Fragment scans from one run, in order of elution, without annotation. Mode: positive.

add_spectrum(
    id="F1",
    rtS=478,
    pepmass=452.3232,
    moz=[84.0808,137.0565,153.1591,155.0100,155.0728,184.1145,199.1134,213.1550,280.3018,281.3009,298.3088,299.3108,339.2174,434.3140],
    i=[4,6,4,9,5,4,4,5,100,14,20,6,5,4]
)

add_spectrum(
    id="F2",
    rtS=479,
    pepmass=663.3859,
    moz=[81.0335,85.0320,123.1148,155.1130,229.1535,230.1584,307.2231,310.0926,413.1738,491.2239,491.2627,495.2621,501.3150,622.0158],
    i=[10,10,12,10,100,18,15,9,20,18,57,11,11,21]
)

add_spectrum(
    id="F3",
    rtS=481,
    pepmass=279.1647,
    moz=[93.0331,119.0811,121.0273,149.0222,150.0245,167.0319,181.0604,190.9626,219.0544,239.1290,257.1418,275.1083,275.1530,276.1621],
    i=[2,2,7,100,11,2,2,3,3,3,5,2,22,3]
)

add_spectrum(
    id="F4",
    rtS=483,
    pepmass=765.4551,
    moz=[97.0276,183.0175,297.1657,439.3128,490.2580,491.2590,492.2762,493.3980,515.2422,534.2490,603.3755,693.4399,763.3716,763.4233],
    i=[22,16,47,21,17,100,32,16,49,19,24,17,18,26]
)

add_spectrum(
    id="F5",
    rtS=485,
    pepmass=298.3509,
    moz=[83.0414,109.0608,115.9651,117.9628,121.1010,130.0727,133.0930,158.1902,159.1855,186.2246,195.0289,196.0535],
    i=[18,18,25,20,21,19,18,74,28,100,30,20]
)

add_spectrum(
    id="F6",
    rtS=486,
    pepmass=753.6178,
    moz=[135.1160,149.1319,163.1470,177.1636,181.1224,195.1368,209.1531,245.2271,249.1841,263.2006,323.2729,341.2845,359.2944,360.2979],
    i=[7,11,10,7,6,13,9,6,10,9,14,18,100,29]
)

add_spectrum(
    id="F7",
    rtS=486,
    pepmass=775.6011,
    moz=[249.1838,341.2841,359.2945,360.2979,385.3506,399.2862,400.2909,401.2941,415.2498,433.2623,451.2727,755.5298,756.5251,773.5406],
    i=[1,1,10,3,2,100,27,3,3,2,1,2,1,1]
)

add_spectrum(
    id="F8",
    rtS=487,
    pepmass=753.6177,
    moz=[135.1158,149.1317,163.1475,177.1631,195.1378,209.1530,223.1691,249.1852,263.2005,323.2729,341.2838,342.2874,359.2941,360.2976],
    i=[7,12,9,7,12,8,5,9,8,12,17,5,100,27]
)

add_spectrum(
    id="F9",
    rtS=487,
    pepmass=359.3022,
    moz=[93.0684,95.0842,107.0846,109.0998,121.1002,133.1009,135.1161,147.1165,149.1316,161.1317,163.1472,177.1264,189.1629,195.1378],
    i=[26,37,56,45,57,25,100,31,76,20,35,22,28,20]
)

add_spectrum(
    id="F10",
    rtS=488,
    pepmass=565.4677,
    moz=[135.1160,149.1320,163.1483,177.1628,189.1630,195.1371,203.1786,209.1531,249.1843,263.1999,323.2726,341.2848,359.2929,360.2983],
    i=[32,36,25,16,12,27,13,16,20,13,24,17,100,26]
)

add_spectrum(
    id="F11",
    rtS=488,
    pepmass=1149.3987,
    moz=[195.1361,263.2000,341.2849,357.2803,359.2948,360.2986,399.2874,400.2907,755.5276,756.5336,757.5344,773.5424,774.5452,1113.8140],
    i=[4,4,10,10,78,19,100,16,28,13,5,15,9,5]
)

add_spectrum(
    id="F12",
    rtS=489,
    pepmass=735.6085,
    moz=[135.1165,149.1300,163.1451,177.1631,195.1386,209.1510,231.2137,235.1657,249.1866,263.1986,323.2703,341.2842,359.2935,360.2974],
    i=[8,22,10,10,18,11,9,10,15,10,20,16,100,27]
)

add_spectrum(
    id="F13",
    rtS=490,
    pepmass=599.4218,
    moz=[121.0988,143.0849,151.0753,157.1009,163.1110,165.0894,181.1217,183.1161,203.1433,221.1535,222.1579,247.1690,287.1986,427.2828],
    i=[7,6,6,12,6,41,6,9,26,100,15,21,12,8]
)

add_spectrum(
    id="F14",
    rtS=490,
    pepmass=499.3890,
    moz=[109.0999,155.0102,184.0742,236.1492,415.2495,433.2647,434.2688,451.2759,452.2761,453.2855,469.3646,470.3727,479.3354,497.3547],
    i=[8,14,13,21,15,65,11,100,12,9,78,12,9,18]
)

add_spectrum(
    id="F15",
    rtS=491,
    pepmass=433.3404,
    moz=[107.0844,135.1158,145.1009,147.1152,159.1155,161.1316,173.1322,255.2108,256.2141,273.2216,274.2260,287.1982,299.2358,415.3209],
    i=[7,7,16,23,14,18,14,83,16,100,19,7,7,12]
)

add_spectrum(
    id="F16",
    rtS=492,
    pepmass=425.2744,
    moz=[109.1004,112.9982,149.0972,169.0247,170.0319,173.1326,177.1647,187.0343,191.1060,205.1593,257.2512,313.2730,314.2813,315.2309],
    i=[19,100,12,96,6,8,9,11,5,10,7,97,18,5]
)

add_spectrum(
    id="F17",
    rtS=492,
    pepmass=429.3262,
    moz=[115.0363,145.1008,147.1155,149.0961,151.0751,161.1326,185.1288,187.1459,267.1770,269.1910,287.2016,289.2154,315.2239,411.2880],
    i=[56,27,29,100,42,60,28,22,24,40,34,44,24,58]
)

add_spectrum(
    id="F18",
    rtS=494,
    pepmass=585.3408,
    moz=[85.1002,95.0835,109.0996,111.1157,141.1634,151.1437,191.0014,249.2553,267.2670,268.2702,285.2759,341.3041,342.3109,558.0144],
    i=[9,12,18,8,9,6,11,7,73,18,15,100,22,14]
)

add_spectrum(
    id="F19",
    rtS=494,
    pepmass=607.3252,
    moz=[121.0968,156.0463,184.0449,201.0700,229.1530,230.9936,249.0076,269.1295,315.1534,341.0518,381.2959,382.3003,383.3032,607.3279],
    i=[9,23,11,8,26,20,11,9,6,21,100,17,9,9]
)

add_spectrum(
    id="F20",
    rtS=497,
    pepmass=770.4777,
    moz=[145.0591,157.0260,172.1132,183.1601,184.0757,335.2495,353.2065,404.3597,429.3600,485.3302,503.3557,520.3848,623.3929,624.4023],
    i=[87,40,38,70,82,41,41,40,42,51,67,55,100,44]
)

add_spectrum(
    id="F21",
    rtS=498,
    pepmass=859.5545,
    moz=[155.0740,219.1563,253.2083,259.1541,271.2067,289.2152,313.2778,314.2900,468.2098,491.3183,501.3438,515.3278,757.3603],
    i=[69,49,51,77,93,52,100,55,53,63,51,50,49]
)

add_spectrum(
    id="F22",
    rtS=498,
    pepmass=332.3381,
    moz=[91.0537,93.0686,103.0479,109.1010,115.0552,117.0681,119.0850,120.0899,161.0645,161.1338,191.1105,212.2369,213.2364,282.3247],
    i=[20,3,5,4,3,4,100,6,5,4,4,21,6,3]
)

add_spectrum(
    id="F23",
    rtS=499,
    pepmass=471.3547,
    moz=[91.0554,107.0905,119.0811,121.1002,133.0966,147.1097,177.0926,181.0879,297.0745,321.2786,322.2720,407.2097,427.1888,469.2448],
    i=[22,25,26,22,26,22,25,22,26,100,32,38,26,23]
)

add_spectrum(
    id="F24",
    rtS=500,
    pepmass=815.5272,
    moz=[141.0927,155.0717,173.1335,275.0399,335.1726,341.3070,397.2661,441.3367,471.3264,472.3475,552.5385,622.0469,813.4009,813.4479],
    i=[40,39,39,38,38,39,100,58,53,58,82,44,39,83]
)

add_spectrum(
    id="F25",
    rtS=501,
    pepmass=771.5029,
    moz=[95.0844,97.0649,131.0701,155.0720,179.0508,353.2005,363.2119,397.2725,398.2709,415.1922,415.2777,416.2832,499.1761,733.5015],
    i=[10,8,9,19,9,13,9,100,27,9,77,23,8,9]
)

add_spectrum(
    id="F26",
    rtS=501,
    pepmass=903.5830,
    moz=[97.0472,155.0690,167.1091,266.1972,455.3127,470.3464,471.3441,527.2213,623.0173,670.2184],
    i=[45,34,38,38,60,48,100,36,36,37]
)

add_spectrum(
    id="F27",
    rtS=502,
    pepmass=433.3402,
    moz=[121.0995,133.1005,145.0985,147.1160,159.1138,161.1320,173.1331,187.1468,255.2107,256.2133,273.2208,274.2258,357.2782,415.3214],
    i=[3,3,3,10,5,13,6,3,100,18,66,11,5,11]
)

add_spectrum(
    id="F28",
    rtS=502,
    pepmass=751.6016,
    moz=[147.1187,149.1303,319.2244,320.2272,321.2588,339.2701,340.2720,341.2767,357.2782,358.2807,359.2969,375.2914,376.2888,455.3132],
    i=[12,12,59,13,10,27,9,14,100,30,18,80,16,23]
)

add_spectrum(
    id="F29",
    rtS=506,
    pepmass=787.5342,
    moz=[184.0770,397.2715,413.2320,414.2341,431.2475,432.2495,447.2215,449.2575,450.2639,451.2552,472.2725,727.4685,785.3242,785.4624],
    i=[2,5,8,2,19,6,2,69,17,6,2,2,3,100]
)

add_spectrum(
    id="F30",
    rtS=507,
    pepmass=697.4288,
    moz=[184.0753,319.2164,323.2175,323.2592,324.2613,325.2304,357.2900,449.2620,450.2603,625.3064,639.4039,640.3997,641.4167,661.3932],
    i=[20,17,21,38,17,29,16,64,43,17,100,21,15,14]
)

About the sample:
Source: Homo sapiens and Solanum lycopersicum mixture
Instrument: maXis
Study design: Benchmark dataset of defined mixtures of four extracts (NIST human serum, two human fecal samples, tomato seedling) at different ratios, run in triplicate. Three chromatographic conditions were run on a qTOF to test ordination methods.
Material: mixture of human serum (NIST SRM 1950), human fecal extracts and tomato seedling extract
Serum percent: 0
Extract: 70/30 methanol/water, SPE Oasis HLB
Data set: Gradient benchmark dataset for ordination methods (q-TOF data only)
